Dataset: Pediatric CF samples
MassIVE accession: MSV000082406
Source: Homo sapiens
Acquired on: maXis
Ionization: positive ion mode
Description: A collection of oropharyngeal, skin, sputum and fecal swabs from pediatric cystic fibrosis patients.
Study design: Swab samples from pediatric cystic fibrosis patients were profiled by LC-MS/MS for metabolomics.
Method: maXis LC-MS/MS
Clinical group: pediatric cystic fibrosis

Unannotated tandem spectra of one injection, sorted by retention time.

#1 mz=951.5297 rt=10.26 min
'117.0908' '0.18' | '337.1066' '0.33' | '514.8542' '0.14' | '597.2089' '0.12' | '947.7421' '0.11' | '949.5031' '0.50' | '949.5563' '0.36' | '949.6659' '0.16' | '949.7230' '0.16' | '951.5321' '1.00'

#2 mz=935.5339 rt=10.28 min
'211.1208' '0.06' | '243.1022' '0.07' | '271.1642' '0.08' | '349.2628' '0.07' | '438.2848' '0.07' | '932.6366' '0.11' | '932.7413' '0.09' | '933.5345' '0.23' | '933.6889' '0.15' | '935.5352' '1.00'

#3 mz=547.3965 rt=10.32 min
'93.0718' '0.08' | '124.0861' '0.07' | '125.0930' '0.07' | '152.0061' '0.07' | '181.1594' '0.19' | '188.1130' '0.08' | '211.1486' '0.06' | '285.2885' '0.08' | '351.7221' '0.07' | '547.3922' '1.00'

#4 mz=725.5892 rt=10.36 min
'117.0916' '0.08' | '283.2602' '0.12' | '351.2254' '0.11' | '389.2499' '0.08' | '438.7985' '0.07' | '612.9108' '0.07' | '621.4326' '0.09' | '679.4610' '0.12' | '723.5394' '0.07' | '725.5907' '1.00'

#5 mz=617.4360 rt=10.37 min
'195.0973' '0.06' | '269.2602' '0.04' | '281.2467' '0.06' | '283.2568' '0.09' | '311.2898' '0.04' | '331.1496' '0.05' | '333.1661' '0.15' | '335.1704' '0.05' | '615.4131' '0.16' | '617.4404' '1.00'

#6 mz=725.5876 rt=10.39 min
'199.1667' '0.09' | '283.2619' '0.21' | '285.2696' '0.15' | '409.3356' '0.07' | '438.7966' '0.08' | '447.2872' '0.07' | '554.3688' '0.08' | '563.3724' '0.07' | '680.4565' '0.08' | '725.5897' '1.00'

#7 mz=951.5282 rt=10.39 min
'262.1343' '0.07' | '310.2061' '0.06' | '505.3902' '0.07' | '849.4593' '0.12' | '884.6062' '0.07' | '947.6584' '0.07' | '949.5050' '0.18' | '949.6470' '0.08' | '949.7529' '0.09' | '951.5287' '1.00'

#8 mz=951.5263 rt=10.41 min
'156.0757' '0.09' | '187.0960' '0.07' | '319.3231' '0.07' | '635.4968' '0.07' | '850.5028' '0.07' | '884.6091' '0.10' | '947.7149' '0.11' | '949.5129' '0.16' | '949.6623' '0.11' | '951.5237' '1.00'

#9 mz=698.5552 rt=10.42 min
'109.0985' '0.17' | '228.1373' '0.13' | '250.2553' '0.21' | '261.1086' '0.21' | '262.2538' '0.72' | '309.2784' '0.17' | '385.2361' '0.15' | '695.5364' '0.51' | '696.5393' '0.80' | '698.5602' '1.00'

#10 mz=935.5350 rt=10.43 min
'153.0916' '0.07' | '231.1728' '0.04' | '267.1579' '0.06' | '307.2667' '0.05' | '932.6947' '0.06' | '933.5281' '0.13' | '933.5898' '0.08' | '933.7051' '0.06' | '933.7680' '0.07' | '935.5321' '1.00'

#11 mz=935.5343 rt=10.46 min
'157.1197' '0.08' | '383.2657' '0.06' | '412.0219' '0.06' | '412.9918' '0.06' | '673.4497' '0.07' | '880.6358' '0.06' | '932.6505' '0.09' | '933.5143' '0.17' | '933.6263' '0.08' | '935.5320' '1.00'

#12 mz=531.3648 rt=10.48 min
'101.0231' '0.03' | '140.0418' '0.03' | '151.0362' '0.03' | '185.1517' '0.07' | '205.1187' '0.03' | '215.0647' '0.03' | '247.1283' '0.09' | '269.2038' '0.03' | '465.3254' '0.04' | '531.3640' '1.00'

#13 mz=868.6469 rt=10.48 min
'117.0897' '0.87' | '157.1199' '0.47' | '175.1309' '0.67' | '233.1734' '1.00' | '250.1992' '0.32' | '273.1898' '0.43' | '291.2188' '0.40' | '407.3016' '0.39' | '795.5389' '0.32' | '868.6364' '0.46'

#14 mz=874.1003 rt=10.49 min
'117.0906' '0.27' | '186.1233' '0.30' | '447.2928' '0.22' | '563.3710' '0.35' | '621.4199' '0.24' | '737.5051' '0.23' | '871.1248' '0.30' | '871.6165' '0.51' | '872.1280' '0.48' | '874.1019' '1.00'

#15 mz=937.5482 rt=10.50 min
'395.0226' '0.02' | '396.0292' '0.02' | '413.0359' '0.03' | '469.1126' '0.02' | '470.0941' '0.02' | '471.1053' '0.01' | '881.4871' '0.02' | '935.5319' '0.46' | '935.6924' '0.02' | '937.5468' '1.00'

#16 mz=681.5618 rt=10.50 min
'125.0940' '0.05' | '199.1676' '0.06' | '284.2644' '0.07' | '337.1041' '0.23' | '365.1339' '0.75' | '366.1389' '0.18' | '369.2426' '0.06' | '399.2719' '0.05' | '679.5850' '0.10' | '681.5615' '1.00'

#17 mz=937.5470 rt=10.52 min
'395.0244' '0.04' | '396.0250' '0.02' | '413.0358' '0.04' | '469.0933' '0.01' | '470.1005' '0.03' | '525.1599' '0.02' | '881.4695' '0.02' | '935.5316' '0.49' | '937.5473' '1.00'

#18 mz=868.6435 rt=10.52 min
'117.0902' '0.53' | '157.1210' '0.39' | '175.1324' '1.00' | '186.1241' '0.38' | '233.1734' '0.85' | '244.1646' '0.39' | '291.2156' '0.60' | '302.2060' '0.33' | '505.3357' '0.36' | '868.6478' '0.46'

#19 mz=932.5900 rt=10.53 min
'393.0095' '0.41' | '395.0242' '0.88' | '411.0161' '0.44' | '413.0317' '1.00' | '467.0809' '0.48' | '469.0948' '0.87' | '523.1445' '0.51' | '525.1573' '0.81' | '526.1627' '0.26' | '711.3518' '0.25'

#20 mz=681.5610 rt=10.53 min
'199.1705' '0.19' | '283.2618' '0.08' | '337.1037' '0.38' | '338.1033' '0.09' | '365.1345' '0.72' | '366.1377' '0.21' | '615.4124' '0.05' | '678.4545' '0.06' | '678.6069' '0.07' | '681.5610' '1.00'

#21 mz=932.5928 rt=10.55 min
'393.0058' '0.31' | '395.0227' '0.98' | '411.0154' '0.32' | '413.0339' '1.00' | '467.0782' '0.33' | '469.0968' '0.77' | '523.1434' '0.28' | '525.1573' '0.98' | '711.3589' '0.33' | '841.4877' '0.27'

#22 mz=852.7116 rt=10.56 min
'133.0832' '0.07' | '233.1713' '0.10' | '283.2618' '1.00' | '284.2606' '0.07' | '291.2142' '0.06' | '307.2660' '0.07' | '337.1125' '0.06' | '849.6503' '0.05' | '850.5651' '0.09' | '852.7078' '0.25'

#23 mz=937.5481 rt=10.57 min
'395.0210' '0.04' | '396.0237' '0.03' | '413.0353' '0.04' | '414.0431' '0.02' | '469.1003' '0.02' | '470.1003' '0.02' | '471.0994' '0.02' | '526.1617' '0.02' | '935.5364' '0.25' | '937.5502' '1.00'

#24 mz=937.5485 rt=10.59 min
'395.0261' '0.02' | '396.0262' '0.02' | '413.0317' '0.04' | '414.0504' '0.02' | '527.1577' '0.01' | '656.2921' '0.02' | '881.4997' '0.02' | '933.5798' '0.01' | '935.5316' '0.17' | '937.5475' '1.00'

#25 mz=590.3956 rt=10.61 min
'175.1328' '0.21' | '389.2454' '0.42' | '438.2782' '0.20' | '447.2878' '0.38' | '505.3317' '0.34' | '563.3766' '0.33' | '587.5482' '0.46' | '588.4444' '0.20' | '588.5513' '0.27' | '590.4004' '1.00'

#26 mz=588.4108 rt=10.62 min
'117.0896' '0.84' | '233.1744' '0.58' | '301.1451' '0.32' | '389.2499' '0.59' | '397.3492' '0.70' | '447.2893' '1.00' | '467.3040' '0.29' | '505.3278' '0.83' | '563.3719' '0.60' | '586.4088' '0.34'

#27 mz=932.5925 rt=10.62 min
'393.0043' '0.21' | '395.0258' '0.56' | '396.0187' '0.19' | '413.0315' '1.00' | '469.0962' '0.96' | '470.1035' '0.20' | '525.1593' '0.72' | '581.2246' '0.26' | '655.2941' '0.27' | '711.3567' '0.18'

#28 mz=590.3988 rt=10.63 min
'117.0893' '0.21' | '175.1297' '0.14' | '233.1749' '0.25' | '389.2483' '0.31' | '447.2933' '0.54' | '448.2886' '0.18' | '503.3227' '0.19' | '505.3381' '0.14' | '587.5508' '0.31' | '590.3942' '1.00'

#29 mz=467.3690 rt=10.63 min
'109.1039' '0.06' | '180.9852' '0.08' | '393.3303' '0.16' | '421.3771' '0.04' | '467.3680' '1.00'

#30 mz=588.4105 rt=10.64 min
'117.0916' '0.61' | '175.1307' '0.67' | '233.1737' '0.52' | '331.2079' '0.59' | '389.2469' '0.64' | '397.3459' '0.49' | '411.3595' '0.58' | '447.2906' '1.00' | '505.3405' '0.66' | '563.3759' '0.51'

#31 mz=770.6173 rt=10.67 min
'109.0982' '0.14' | '203.1435' '0.11' | '203.1771' '0.11' | '283.2650' '0.11' | '365.1178' '0.15' | '411.3642' '0.22' | '499.3335' '0.14' | '607.4377' '0.13' | '768.5756' '0.14' | '770.6132' '1.00'

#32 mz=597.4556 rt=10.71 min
'153.0918' '0.15' | '183.0979' '0.21' | '195.1010' '0.19' | '215.1395' '0.09' | '264.2664' '0.14' | '317.1625' '0.12' | '411.3608' '1.00' | '412.3645' '0.37' | '594.4316' '0.10' | '597.4614' '0.21'

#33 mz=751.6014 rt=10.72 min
'133.0889' '0.09' | '175.1297' '0.12' | '311.2901' '0.60' | '312.3002' '0.17' | '411.3690' '0.12' | '726.1472' '0.10' | '748.5826' '0.12' | '749.5099' '0.26' | '749.6057' '0.21' | '751.6019' '1.00'

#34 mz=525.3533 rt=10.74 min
'95.0830' '0.08' | '125.0565' '0.12' | '135.0743' '0.08' | '213.1399' '0.06' | '241.1635' '0.06' | '338.1101' '0.07' | '457.3166' '0.06' | '458.3260' '0.09' | '491.4070' '0.07' | '525.3585' '1.00'

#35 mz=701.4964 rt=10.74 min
'309.2801' '0.55' | '310.2807' '0.34' | '311.2919' '0.32' | '387.2529' '0.22' | '417.2277' '0.37' | '545.4135' '0.18' | '698.4775' '0.17' | '698.5601' '0.19' | '699.4865' '0.30' | '701.4904' '1.00'

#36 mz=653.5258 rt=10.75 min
'153.0939' '0.03' | '195.1293' '0.03' | '282.2799' '0.04' | '337.1029' '1.00' | '338.1065' '0.22' | '401.2268' '0.11' | '411.3574' '0.19' | '412.3638' '0.06' | '651.5070' '0.12' | '653.5331' '0.19'

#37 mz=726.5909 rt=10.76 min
'117.0913' '0.19' | '380.2416' '0.23' | '389.2534' '0.32' | '409.2680' '0.19' | '467.8073' '0.38' | '525.3446' '0.18' | '563.3732' '0.25' | '679.4583' '0.40' | '723.5822' '0.22' | '726.5882' '1.00'

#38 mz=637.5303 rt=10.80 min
'193.1235' '0.16' | '203.1404' '0.08' | '211.0923' '0.20' | '325.1957' '0.27' | '337.1035' '0.13' | '395.3602' '0.08' | '423.3651' '0.13' | '571.4439' '0.13' | '635.4579' '0.21' | '637.5363' '1.00'

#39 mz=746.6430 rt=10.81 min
'117.0930' '0.11' | '133.0861' '0.10' | '227.1262' '0.10' | '233.2229' '0.09' | '309.2758' '1.00' | '310.2782' '0.17' | '311.2942' '0.54' | '397.3788' '0.13' | '743.5373' '0.15' | '744.5292' '0.09'

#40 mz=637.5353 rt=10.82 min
'199.1678' '0.24' | '325.2000' '0.11' | '343.2186' '0.12' | '423.3490' '0.15' | '571.4276' '0.12' | '634.4649' '0.09' | '635.4171' '0.09' | '635.4800' '0.16' | '635.5278' '0.14' | '637.5339' '1.00'

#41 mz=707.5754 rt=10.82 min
'310.2833' '0.12' | '311.2922' '0.35' | '312.2949' '0.07' | '365.1319' '1.00' | '366.1361' '0.23' | '571.4259' '0.12' | '641.4990' '0.08' | '704.4915' '0.06' | '705.4842' '0.06' | '707.5756' '0.51'

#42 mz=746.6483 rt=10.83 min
'184.0729' '0.13' | '246.2321' '0.17' | '262.2512' '0.27' | '263.2574' '0.19' | '309.2784' '1.00' | '311.2920' '0.44' | '544.5099' '0.15' | '743.5079' '0.22' | '743.5534' '0.19' | '744.5553' '0.13'

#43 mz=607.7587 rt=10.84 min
'99.0825' '0.46' | '117.0891' '0.49' | '157.1191' '0.39' | '175.1329' '0.42' | '233.1748' '1.00' | '389.2469' '0.52' | '447.2914' '0.75' | '563.3759' '0.59' | '605.4449' '0.76' | '605.4963' '0.62'

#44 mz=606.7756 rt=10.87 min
'117.0916' '0.44' | '175.1332' '1.00' | '233.1710' '0.46' | '387.2313' '0.47' | '389.2491' '0.66' | '438.2883' '0.40' | '447.2919' '0.76' | '505.3307' '0.80' | '563.3809' '0.56' | '603.4548' '0.56'

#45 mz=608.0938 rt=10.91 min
'175.1310' '0.56' | '186.1237' '0.36' | '233.1749' '0.88' | '380.2457' '0.50' | '389.2523' '0.86' | '447.2923' '0.88' | '448.2913' '0.35' | '467.3123' '0.38' | '505.3318' '1.00' | '563.3752' '0.98'

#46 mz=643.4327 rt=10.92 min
'99.0426' '0.06' | '179.1066' '0.06' | '233.0749' '0.32' | '234.0800' '0.05' | '293.1739' '0.07' | '333.1624' '0.10' | '640.5560' '0.05' | '641.4603' '0.08' | '641.5085' '0.09' | '643.4282' '1.00'

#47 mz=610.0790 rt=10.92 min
'233.1745' '0.43' | '291.1581' '0.53' | '389.2480' '0.75' | '438.2903' '0.61' | '447.2926' '1.00' | '505.3322' '0.64' | '563.3718' '0.43' | '607.4714' '0.48' | '608.4929' '0.67' | '610.0750' '0.74'

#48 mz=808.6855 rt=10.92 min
'271.2689' '0.06' | '283.2617' '1.00' | '284.2737' '0.10' | '307.2630' '0.39' | '308.2602' '0.07' | '309.2766' '0.12' | '323.2574' '0.07' | '395.3654' '0.06' | '643.4385' '0.10' | '808.6843' '0.14'

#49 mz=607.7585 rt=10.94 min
'117.0895' '0.36' | '157.1198' '0.59' | '186.1243' '0.61' | '233.1732' '0.59' | '291.2178' '0.38' | '389.2491' '0.76' | '447.2924' '1.00' | '467.3090' '0.39' | '505.3322' '0.99' | '563.3709' '0.50'

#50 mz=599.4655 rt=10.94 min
'157.0995' '0.04' | '167.1053' '0.05' | '183.1006' '0.06' | '195.0984' '0.06' | '317.1707' '0.39' | '318.1710' '0.05' | '319.1850' '0.03' | '411.3609' '1.00' | '412.3636' '0.35' | '413.3708' '0.03'

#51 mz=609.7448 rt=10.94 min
'117.0908' '0.25' | '175.1329' '0.15' | '233.1731' '0.24' | '389.2504' '0.35' | '447.2924' '0.43' | '503.3210' '0.17' | '505.3335' '0.25' | '506.3391' '0.16' | '563.3749' '0.20' | '609.7463' '1.00'

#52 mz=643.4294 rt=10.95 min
'167.1032' '0.07' | '233.0754' '0.21' | '293.1783' '0.10' | '333.1664' '0.17' | '359.1838' '0.09' | '359.2202' '0.08' | '411.3660' '0.07' | '641.4622' '0.10' | '641.4965' '0.10' | '643.4349' '1.00'

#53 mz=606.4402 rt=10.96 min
'117.0896' '0.66' | '157.1213' '0.37' | '175.1333' '0.58' | '186.1220' '0.48' | '233.1745' '0.40' | '389.2490' '0.94' | '447.2915' '1.00' | '505.3303' '0.78' | '563.3796' '0.43' | '603.4514' '0.39'

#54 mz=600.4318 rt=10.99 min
'175.1337' '0.23' | '233.1780' '0.22' | '317.1698' '0.24' | '319.1859' '0.18' | '365.1288' '0.19' | '397.3776' '0.10' | '411.3604' '1.00' | '412.3611' '0.34' | '447.2866' '0.12' | '505.3286' '0.11'

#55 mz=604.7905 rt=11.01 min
'117.0911' '0.40' | '175.1330' '0.70' | '233.1725' '0.45' | '291.2198' '0.43' | '319.1880' '0.62' | '389.2522' '0.76' | '409.2643' '0.46' | '447.2905' '1.00' | '505.3370' '0.95' | '563.3805' '0.50'

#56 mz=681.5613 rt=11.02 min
'284.2639' '0.08' | '337.1042' '0.37' | '338.1097' '0.11' | '365.1357' '0.74' | '366.1375' '0.15' | '367.1353' '0.04' | '401.2364' '0.03' | '678.5258' '0.03' | '679.5489' '0.24' | '681.5643' '1.00'

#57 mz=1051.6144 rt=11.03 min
'207.2070' '0.04' | '297.1981' '0.04' | '583.1663' '0.05' | '696.2960' '0.05' | '769.4647' '0.04' | '826.4054' '0.05' | '881.5182' '0.06' | '1049.6095' '0.49' | '1049.7208' '0.04' | '1051.6179' '1.00'

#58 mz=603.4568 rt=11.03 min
'175.1328' '0.31' | '233.1749' '0.29' | '317.1723' '0.50' | '319.1850' '1.00' | '320.1962' '0.28' | '389.2478' '0.27' | '447.2860' '0.73' | '505.3327' '0.44' | '563.3765' '0.32' | '603.4564' '0.48'

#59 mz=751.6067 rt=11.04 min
'131.0752' '0.08' | '227.1992' '0.71' | '228.2000' '0.22' | '310.2822' '0.10' | '311.2929' '0.15' | '685.4691' '0.08' | '725.4855' '0.10' | '748.5626' '0.10' | '749.5884' '0.16' | '751.6044' '1.00'

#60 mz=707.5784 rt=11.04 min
'227.1977' '0.17' | '309.2721' '0.07' | '310.2832' '0.08' | '311.2892' '0.25' | '312.2989' '0.13' | '365.1331' '1.00' | '366.1361' '0.17' | '704.5172' '0.18' | '705.5110' '0.12' | '707.5781' '0.71'

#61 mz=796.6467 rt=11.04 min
'105.0719' '0.06' | '172.1327' '0.08' | '227.2016' '1.00' | '228.2031' '0.17' | '243.2183' '0.08' | '255.2142' '0.07' | '299.0626' '0.07' | '311.2824' '0.12' | '793.5966' '0.12' | '793.6907' '0.07'

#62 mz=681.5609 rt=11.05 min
'283.2626' '0.08' | '284.2672' '0.05' | '337.1027' '0.29' | '338.1068' '0.08' | '359.2277' '0.03' | '365.1354' '0.78' | '366.1385' '0.21' | '401.2346' '0.03' | '679.5442' '0.31' | '681.5616' '1.00'

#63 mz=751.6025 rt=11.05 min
'227.2011' '1.00' | '228.2025' '0.13' | '309.2762' '0.11' | '310.2814' '0.11' | '311.2899' '0.17' | '748.6708' '0.11' | '749.5068' '0.09' | '749.5425' '0.12' | '749.5810' '0.11' | '751.6074' '0.80'

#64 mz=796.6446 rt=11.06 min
'117.0885' '0.07' | '155.1017' '0.08' | '167.1093' '0.07' | '177.1127' '0.09' | '227.1700' '0.08' | '227.2009' '1.00' | '228.2365' '0.06' | '515.4233' '0.06' | '793.6252' '0.09' | '794.5930' '0.09'

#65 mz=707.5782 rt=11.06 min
'227.2003' '0.25' | '311.2907' '0.35' | '312.3013' '0.07' | '365.1332' '1.00' | '366.1378' '0.33' | '367.1363' '0.07' | '704.5018' '0.10' | '705.4728' '0.13' | '705.5334' '0.08' | '707.5790' '0.55'

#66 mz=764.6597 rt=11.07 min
'89.0584' '0.05' | '142.1664' '0.04' | '283.2624' '1.00' | '284.2645' '0.18' | '307.2632' '0.16' | '323.2553' '0.07' | '761.6678' '0.04' | '762.5386' '0.05' | '762.5826' '0.05' | '764.6520' '0.12'

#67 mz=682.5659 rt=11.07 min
'337.1037' '0.46' | '338.1070' '0.27' | '365.1363' '1.00' | '366.1392' '0.36' | '367.1357' '0.09' | '401.2210' '0.06' | '679.4740' '0.07' | '679.5450' '0.36' | '680.5435' '0.32' | '682.5691' '0.83'

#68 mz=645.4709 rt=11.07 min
'233.0723' '0.13' | '283.2610' '0.06' | '319.7476' '0.06' | '331.1476' '0.06' | '333.1631' '0.20' | '363.2612' '0.07' | '490.3978' '0.06' | '643.4244' '0.31' | '643.5046' '0.07' | '645.4657' '1.00'

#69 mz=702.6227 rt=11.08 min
'115.0755' '0.11' | '226.9477' '0.08' | '309.2763' '1.00' | '310.2847' '0.35' | '311.2939' '0.81' | '312.2980' '0.10' | '365.1287' '0.19' | '415.2120' '0.15' | '417.2234' '0.21' | '700.5671' '0.08'

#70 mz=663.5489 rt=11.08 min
'109.1021' '0.10' | '284.2497' '0.10' | '309.2750' '0.14' | '311.2931' '0.26' | '377.2203' '0.14' | '660.4471' '0.10' | '660.4835' '0.15' | '660.5205' '0.15' | '661.4541' '0.33' | '663.5513' '1.00'

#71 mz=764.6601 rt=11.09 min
'283.2617' '1.00' | '284.2644' '0.21' | '307.2601' '0.14' | '323.2578' '0.04' | '761.5278' '0.04' | '761.5811' '0.04' | '762.5151' '0.04' | '764.6539' '0.09'

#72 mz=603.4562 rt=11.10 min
'117.0885' '0.11' | '175.1306' '0.13' | '233.1740' '0.11' | '319.1874' '1.00' | '365.1307' '0.14' | '389.2490' '0.13' | '447.2896' '0.16' | '505.3331' '0.09' | '563.3791' '0.13' | '603.4502' '0.27'

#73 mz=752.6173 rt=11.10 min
'109.1028' '0.06' | '176.1110' '0.07' | '227.1997' '1.00' | '271.2239' '0.10' | '311.3022' '0.07' | '329.2451' '0.07' | '337.1029' '0.07' | '563.3724' '0.08' | '749.5554' '0.10' | '752.6062' '0.48'

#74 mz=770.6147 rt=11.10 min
'121.0709' '0.08' | '215.1845' '0.10' | '231.2102' '0.09' | '260.2336' '0.15' | '766.5323' '0.07' | '766.5757' '0.13' | '767.5226' '0.12' | '767.5880' '0.32' | '768.6010' '0.30' | '770.6208' '1.00'

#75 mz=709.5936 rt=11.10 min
'82.0761' '0.06' | '125.1329' '0.05' | '227.2001' '0.43' | '228.2018' '0.12' | '359.2172' '0.07' | '365.1356' '1.00' | '366.1438' '0.34' | '643.4396' '0.06' | '707.5782' '0.68' | '709.5897' '0.81'

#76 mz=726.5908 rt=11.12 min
'262.2504' '0.12' | '409.2732' '0.06' | '429.2828' '0.06' | '439.2953' '0.06' | '447.2964' '0.09' | '467.3138' '0.10' | '467.8028' '0.08' | '723.5710' '0.46' | '724.5732' '0.41' | '726.5942' '1.00'

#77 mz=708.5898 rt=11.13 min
'227.2002' '0.67' | '228.1990' '0.08' | '311.2942' '0.23' | '312.2906' '0.09' | '337.1043' '0.05' | '365.1366' '1.00' | '366.1345' '0.32' | '367.1458' '0.06' | '705.4891' '0.06' | '708.5851' '0.35'

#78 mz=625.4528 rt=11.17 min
'175.1313' '0.32' | '211.0957' '0.24' | '291.2141' '0.25' | '302.2035' '0.14' | '447.2915' '0.27' | '505.3335' '0.13' | '563.3680' '0.14' | '621.4125' '0.16' | '623.4634' '1.00' | '623.5154' '0.42'

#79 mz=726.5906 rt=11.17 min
'262.2521' '0.13' | '283.2633' '0.10' | '284.2581' '0.08' | '313.1962' '0.09' | '332.1863' '0.07' | '447.2861' '0.12' | '496.3261' '0.12' | '723.5725' '0.47' | '724.5818' '0.22' | '726.5931' '1.00'

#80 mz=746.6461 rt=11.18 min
'165.1751' '0.08' | '309.2784' '1.00' | '310.2792' '0.28' | '311.2945' '0.28' | '365.1300' '0.08' | '545.5085' '0.08' | '743.5347' '0.14' | '743.5765' '0.12' | '744.5545' '0.18' | '746.6426' '0.11'

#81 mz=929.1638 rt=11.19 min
'117.0883' '0.39' | '157.1202' '0.24' | '175.1331' '0.34' | '233.1741' '0.48' | '244.1639' '0.27' | '505.3421' '0.22' | '621.4276' '0.36' | '926.6934' '0.31' | '927.1985' '0.26' | '929.1656' '1.00'

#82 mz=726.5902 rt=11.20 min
'262.2502' '0.27' | '284.2744' '0.06' | '375.2192' '0.06' | '525.3393' '0.06' | '531.5363' '0.06' | '679.4476' '0.06' | '708.5698' '0.06' | '723.5708' '0.40' | '724.5646' '0.30' | '726.5917' '1.00'

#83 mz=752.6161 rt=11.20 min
'109.0982' '0.08' | '227.1988' '1.00' | '228.2034' '0.18' | '311.2935' '0.12' | '343.2201' '0.08' | '748.5667' '0.08' | '749.5693' '0.15' | '749.6406' '0.05' | '750.5721' '0.10' | '752.6167' '0.35'

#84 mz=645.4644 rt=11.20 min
'79.0566' '0.09' | '213.1216' '0.07' | '233.0728' '0.08' | '333.1708' '0.14' | '361.2369' '0.07' | '362.2297' '0.07' | '363.2677' '0.09' | '643.4470' '0.42' | '643.5006' '0.11' | '645.4657' '1.00'

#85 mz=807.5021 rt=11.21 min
'283.2594' '0.09' | '323.2563' '0.06' | '337.1045' '0.36' | '338.1079' '0.05' | '381.2596' '0.05' | '493.3855' '1.00' | '494.3871' '0.29' | '495.3900' '0.04'

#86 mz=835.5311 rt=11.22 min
'309.2806' '0.08' | '365.1352' '0.72' | '366.1385' '0.29' | '381.2663' '0.07' | '493.3840' '1.00' | '494.3878' '0.37' | '495.3812' '0.06' | '764.5663' '0.06' | '832.6800' '0.06' | '833.6830' '0.05'

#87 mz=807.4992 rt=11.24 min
'283.2624' '0.11' | '337.1028' '0.36' | '338.1060' '0.08' | '381.2635' '0.04' | '493.3833' '1.00' | '494.3861' '0.22' | '495.3913' '0.04'

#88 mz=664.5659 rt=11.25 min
'226.9565' '0.07' | '227.1999' '1.00' | '228.2032' '0.18' | '311.2892' '0.11' | '325.2037' '0.10' | '365.1368' '0.17' | '661.4938' '0.15' | '661.5396' '0.08' | '662.4850' '0.09' | '664.5572' '0.42'

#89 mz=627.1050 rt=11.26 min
'117.0920' '0.58' | '175.1311' '0.47' | '186.1243' '0.32' | '233.1720' '0.77' | '389.2495' '0.69' | '447.2927' '1.00' | '505.3316' '0.90' | '563.3737' '0.77' | '621.4181' '0.67' | '625.5026' '0.40'

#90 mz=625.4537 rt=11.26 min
'117.0900' '0.62' | '157.1205' '0.43' | '175.1311' '0.61' | '233.1751' '0.60' | '389.2520' '0.80' | '447.2926' '1.00' | '505.3348' '0.62' | '563.3765' '0.62' | '621.4179' '0.66' | '623.5173' '0.74'

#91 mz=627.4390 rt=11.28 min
'117.0897' '0.38' | '175.1320' '0.59' | '186.1222' '0.51' | '233.1748' '0.63' | '389.2521' '0.66' | '447.2891' '1.00' | '505.3344' '0.63' | '563.3745' '0.60' | '621.4152' '0.91' | '625.4945' '0.77'

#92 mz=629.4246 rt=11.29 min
'175.1331' '0.31' | '283.2612' '1.00' | '380.2400' '0.23' | '389.2518' '0.41' | '438.2834' '0.33' | '447.2902' '0.42' | '505.3316' '0.39' | '563.3751' '0.30' | '621.4154' '0.23' | '629.4271' '0.76'

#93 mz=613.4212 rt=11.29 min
'259.0316' '0.17' | '301.1392' '0.12' | '309.2708' '0.13' | '315.0719' '0.13' | '315.0958' '0.29' | '317.1733' '0.34' | '333.1024' '0.16' | '337.1013' '0.13' | '389.1720' '1.00' | '390.1747' '0.12'

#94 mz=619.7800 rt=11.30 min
'137.1070' '0.17' | '175.1329' '0.49' | '227.1994' '1.00' | '233.1747' '0.38' | '283.2607' '0.93' | '389.2477' '0.25' | '438.2893' '0.19' | '447.2892' '0.21' | '505.3332' '0.18' | '617.4730' '0.19'

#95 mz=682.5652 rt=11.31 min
'280.2607' '0.09' | '337.1015' '0.42' | '338.1070' '0.24' | '365.1344' '0.85' | '366.1388' '0.47' | '367.1474' '0.14' | '401.2336' '0.10' | '679.5483' '0.29' | '680.5511' '0.29' | '682.5668' '1.00'

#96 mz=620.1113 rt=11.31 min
'117.0920' '0.16' | '157.1205' '0.16' | '175.1315' '0.27' | '186.1209' '0.16' | '227.1998' '1.00' | '228.2038' '0.19' | '233.1786' '0.26' | '283.2617' '0.50' | '617.4410' '0.34' | '618.4412' '0.16'

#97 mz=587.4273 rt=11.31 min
'114.0638' '0.06' | '125.0938' '0.12' | '167.1034' '0.06' | '209.0919' '0.06' | '209.1160' '0.16' | '249.1759' '0.06' | '283.2601' '0.60' | '303.1901' '0.06' | '307.2706' '0.06' | '587.4288' '1.00'

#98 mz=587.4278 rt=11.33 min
'114.0981' '0.05' | '189.1621' '0.04' | '216.9246' '0.07' | '229.1084' '0.04' | '283.2611' '0.72' | '284.2606' '0.14' | '293.1263' '0.05' | '323.2543' '0.06' | '329.1971' '0.05' | '587.4249' '1.00'

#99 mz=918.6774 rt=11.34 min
'117.0888' '0.34' | '157.1206' '0.86' | '175.1348' '0.64' | '233.1740' '1.00' | '244.1641' '0.40' | '915.6908' '0.39' | '916.6306' '0.99' | '916.7122' '0.37' | '916.7458' '0.34' | '917.1219' '0.71'

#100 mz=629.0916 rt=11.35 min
'117.0901' '0.25' | '175.1315' '0.27' | '233.1742' '0.26' | '283.2626' '0.45' | '389.2497' '0.40' | '447.2899' '0.44' | '505.3322' '0.29' | '563.3765' '0.38' | '621.4197' '0.40' | '629.0914' '1.00'
